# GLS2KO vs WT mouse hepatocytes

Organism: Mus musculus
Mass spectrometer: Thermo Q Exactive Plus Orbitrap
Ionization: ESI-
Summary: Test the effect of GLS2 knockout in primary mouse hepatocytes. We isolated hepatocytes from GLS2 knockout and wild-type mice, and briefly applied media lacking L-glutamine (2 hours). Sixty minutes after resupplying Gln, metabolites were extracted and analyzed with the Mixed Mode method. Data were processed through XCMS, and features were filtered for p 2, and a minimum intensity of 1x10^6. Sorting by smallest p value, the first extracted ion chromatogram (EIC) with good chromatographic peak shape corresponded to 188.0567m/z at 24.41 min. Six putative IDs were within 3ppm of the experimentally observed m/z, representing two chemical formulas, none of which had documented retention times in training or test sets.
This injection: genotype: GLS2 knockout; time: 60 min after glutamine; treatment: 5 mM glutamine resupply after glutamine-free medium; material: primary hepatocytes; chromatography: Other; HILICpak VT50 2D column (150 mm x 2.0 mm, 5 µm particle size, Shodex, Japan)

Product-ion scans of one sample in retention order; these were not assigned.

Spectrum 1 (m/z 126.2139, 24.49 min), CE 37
Product m/z,abundance
55.7755,75.1
71.4333,80.3
75.8229,86.3
88.5620,75.5
96.8613,100.0
103.3406,87.0

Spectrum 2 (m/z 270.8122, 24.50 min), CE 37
Product m/z,abundance
126.9052,100.0

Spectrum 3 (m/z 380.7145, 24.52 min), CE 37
Product m/z,abundance
126.9051,100.0
380.7146,12.0

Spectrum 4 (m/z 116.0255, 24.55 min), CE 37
Product m/z,abundance
65.1757,6.7
72.3580,15.0
89.0147,93.7
91.1692,7.0
116.0255,100.0

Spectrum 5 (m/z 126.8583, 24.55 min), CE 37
Product m/z,abundance
126.9051,100.0
127.0482,0.6

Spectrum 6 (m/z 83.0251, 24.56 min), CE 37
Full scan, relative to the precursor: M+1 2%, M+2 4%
Product m/z,abundance
52.2589,2.6
57.7143,2.6
62.2126,2.7
71.2201,5.0
71.2241,10.3
72.0219,2.9
83.0250,100.0

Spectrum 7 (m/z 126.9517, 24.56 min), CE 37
Product m/z,abundance
126.9050,100.0

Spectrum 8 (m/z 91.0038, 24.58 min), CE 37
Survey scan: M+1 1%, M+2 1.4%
Product m/z,abundance
57.9926,54.0
59.5758,55.3
70.2265,55.9
72.3591,100.0
81.9953,51.2

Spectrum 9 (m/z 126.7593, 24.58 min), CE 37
Product m/z,abundance
126.9050,100.0

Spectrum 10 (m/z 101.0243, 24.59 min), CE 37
Product m/z,abundance
84.9512,100.0

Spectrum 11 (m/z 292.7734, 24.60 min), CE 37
Product m/z,abundance
126.9051,100.0
292.7739,40.3

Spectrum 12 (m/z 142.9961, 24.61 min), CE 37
Product m/z,abundance
66.0422,6.3
75.0088,100.0
79.9017,6.9

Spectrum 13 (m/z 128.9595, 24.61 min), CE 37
Product m/z,abundance
51.0596,86.8
52.9324,90.8
52.9528,78.7
53.0808,74.1
57.9893,70.8
68.9267,92.2
76.9986,74.4
77.9825,100.0
80.8691,72.1
92.0849,75.5
93.8861,77.6
114.0316,74.5
115.1262,83.8
116.0549,97.9
125.8735,87.5

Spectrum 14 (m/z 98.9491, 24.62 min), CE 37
Product m/z,abundance
71.0447,0.8
82.9542,4.0
98.9491,100.0

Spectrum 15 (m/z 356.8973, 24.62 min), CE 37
Product m/z,abundance
71.0874,11.4
71.0914,6.0
126.9050,100.0
130.9020,4.1

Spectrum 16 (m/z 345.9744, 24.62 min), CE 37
Product m/z,abundance
50.7726,17.7
54.5347,17.6
76.7578,18.5
100.9461,100.0
109.4001,19.9
214.4406,23.5
269.4936,19.8

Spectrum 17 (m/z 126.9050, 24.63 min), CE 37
Product m/z,abundance
126.9051,100.0

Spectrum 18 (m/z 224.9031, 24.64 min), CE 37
Product m/z,abundance
126.9050,100.0

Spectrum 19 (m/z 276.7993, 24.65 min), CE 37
Product m/z,abundance
126.9051,100.0
276.7994,89.5

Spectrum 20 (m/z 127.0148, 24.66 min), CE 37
Product m/z,abundance
126.9051,100.0

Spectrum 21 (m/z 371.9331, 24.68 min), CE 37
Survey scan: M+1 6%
Product m/z,abundance
126.9051,100.0

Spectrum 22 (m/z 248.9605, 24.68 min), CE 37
Product m/z,abundance
98.9491,100.0
126.9050,9.2

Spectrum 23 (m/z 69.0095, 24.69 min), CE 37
Product m/z,abundance
69.0094,100.0

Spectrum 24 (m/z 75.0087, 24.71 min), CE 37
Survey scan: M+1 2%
Product m/z,abundance
72.9932,6.5
75.0088,100.0

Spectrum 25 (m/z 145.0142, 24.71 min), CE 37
Product m/z,abundance
61.5084,100.0

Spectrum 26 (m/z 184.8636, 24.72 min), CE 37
Product m/z,abundance
54.1777,5.2
74.3849,5.9
77.5081,4.6
83.4510,5.3
121.7101,6.7
126.9049,100.0
175.3795,7.3
184.8638,37.2

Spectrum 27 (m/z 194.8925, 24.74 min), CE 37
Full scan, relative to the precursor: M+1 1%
Product m/z,abundance
126.9050,100.0
194.8926,5.0

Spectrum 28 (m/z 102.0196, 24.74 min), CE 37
Product m/z,abundance
51.0983,100.0
98.5880,96.6

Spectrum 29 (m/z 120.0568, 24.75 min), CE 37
Product m/z,abundance
69.9312,6.0
105.0334,6.4
120.0569,100.0

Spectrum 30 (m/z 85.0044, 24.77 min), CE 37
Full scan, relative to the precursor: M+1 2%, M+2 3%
Product m/z,abundance
57.9933,7.7
85.0043,100.0

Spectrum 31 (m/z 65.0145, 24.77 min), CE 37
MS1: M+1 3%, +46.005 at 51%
Product m/z,abundance
57.1568,1.1
65.0144,100.0

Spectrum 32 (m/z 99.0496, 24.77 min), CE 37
Product m/z,abundance
82.9542,100.0
99.0465,11.7

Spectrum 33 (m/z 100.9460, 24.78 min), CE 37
Product m/z,abundance
84.9513,4.0
100.9462,100.0

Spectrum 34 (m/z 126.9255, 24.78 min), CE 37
Product m/z,abundance
126.9050,100.0

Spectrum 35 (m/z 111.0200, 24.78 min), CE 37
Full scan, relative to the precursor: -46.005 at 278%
Product m/z,abundance
62.5053,75.6
66.7299,70.0
69.1570,76.4
91.5664,83.0
95.9464,85.6
107.3669,72.5
111.0199,100.0

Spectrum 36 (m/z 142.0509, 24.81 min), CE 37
Product m/z,abundance
63.9799,100.0

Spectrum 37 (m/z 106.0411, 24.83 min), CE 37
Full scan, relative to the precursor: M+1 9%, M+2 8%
Product m/z,abundance
56.7604,5.2
65.0144,21.4
66.8539,6.4
67.5451,5.5
70.6285,6.2
72.3549,10.6
106.0411,100.0

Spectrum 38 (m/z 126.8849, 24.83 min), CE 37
Product m/z,abundance
126.9050,100.0
127.0485,0.5

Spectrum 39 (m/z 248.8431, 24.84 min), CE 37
Product m/z,abundance
98.9491,100.0
126.9051,11.9
248.8435,16.8

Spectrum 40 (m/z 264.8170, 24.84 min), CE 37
Product m/z,abundance
64.0726,6.9
98.9491,100.0
126.9051,87.1
194.9763,7.2
224.0582,7.2

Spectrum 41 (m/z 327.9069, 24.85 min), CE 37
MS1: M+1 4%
Product m/z,abundance
126.9049,100.0

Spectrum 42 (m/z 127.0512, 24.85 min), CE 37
Product m/z,abundance
126.9051,100.0

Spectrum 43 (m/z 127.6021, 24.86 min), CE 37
Product m/z,abundance
84.8761,100.0
121.0390,88.6

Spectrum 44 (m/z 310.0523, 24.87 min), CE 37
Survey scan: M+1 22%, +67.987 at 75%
Product m/z,abundance
102.0561,100.0
113.1009,15.1
117.1312,14.2
126.9049,69.1
140.1352,14.5
170.0439,60.6
174.0769,29.9
212.1986,13.0
303.6953,18.3

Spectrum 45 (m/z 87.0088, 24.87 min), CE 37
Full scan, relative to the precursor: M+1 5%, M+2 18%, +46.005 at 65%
Product m/z,abundance
50.5928,95.9
64.2837,100.0
84.0040,96.1

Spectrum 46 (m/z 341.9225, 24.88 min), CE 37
Product m/z,abundance
126.9051,100.0

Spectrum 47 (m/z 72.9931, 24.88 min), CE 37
Product m/z,abundance
57.2033,19.1
72.9932,100.0

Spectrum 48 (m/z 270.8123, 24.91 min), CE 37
Product m/z,abundance
126.9050,100.0

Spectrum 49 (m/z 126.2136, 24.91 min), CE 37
Product m/z,abundance
118.4856,24.6
126.2161,100.0

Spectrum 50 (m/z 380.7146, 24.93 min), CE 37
Product m/z,abundance
126.9051,100.0
380.7152,10.8

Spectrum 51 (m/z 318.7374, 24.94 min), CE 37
Product m/z,abundance
108.0625,3.1
126.9048,27.0
228.0904,3.1
318.7378,100.0

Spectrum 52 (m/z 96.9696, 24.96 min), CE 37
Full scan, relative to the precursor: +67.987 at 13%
Product m/z,abundance
78.9591,100.0
96.9698,13.2

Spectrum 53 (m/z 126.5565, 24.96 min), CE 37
Product m/z,abundance
126.9051,100.0
127.0498,0.9

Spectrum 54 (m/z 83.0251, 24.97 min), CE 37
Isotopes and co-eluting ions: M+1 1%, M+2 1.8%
Product m/z,abundance
55.1231,2.3
72.5740,3.0
76.1719,2.7
83.0252,100.0

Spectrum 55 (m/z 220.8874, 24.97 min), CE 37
Product m/z,abundance
68.3578,4.9
78.9492,4.3
89.1268,4.2
98.9491,100.0

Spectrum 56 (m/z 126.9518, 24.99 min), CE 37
Product m/z,abundance
126.7572,1.1
126.9051,100.0
127.0479,0.9

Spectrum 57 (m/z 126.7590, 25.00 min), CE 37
Product m/z,abundance
126.9051,100.0

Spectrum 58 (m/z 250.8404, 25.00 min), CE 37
Product m/z,abundance
100.9462,100.0
126.9054,12.3
250.8402,19.1

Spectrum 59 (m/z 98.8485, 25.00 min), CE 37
Product m/z,abundance
82.9541,100.0

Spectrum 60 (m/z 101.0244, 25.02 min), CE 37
Product m/z,abundance
84.9511,100.0

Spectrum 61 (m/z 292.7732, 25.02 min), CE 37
Product m/z,abundance
126.9051,100.0
292.7734,24.0

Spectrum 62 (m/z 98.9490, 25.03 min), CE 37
Product m/z,abundance
82.9542,4.7
98.9491,100.0

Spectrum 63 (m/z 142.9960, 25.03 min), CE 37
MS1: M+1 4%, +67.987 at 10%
Product m/z,abundance
75.0088,100.0
116.0258,14.6
137.8428,7.8
138.1502,7.4
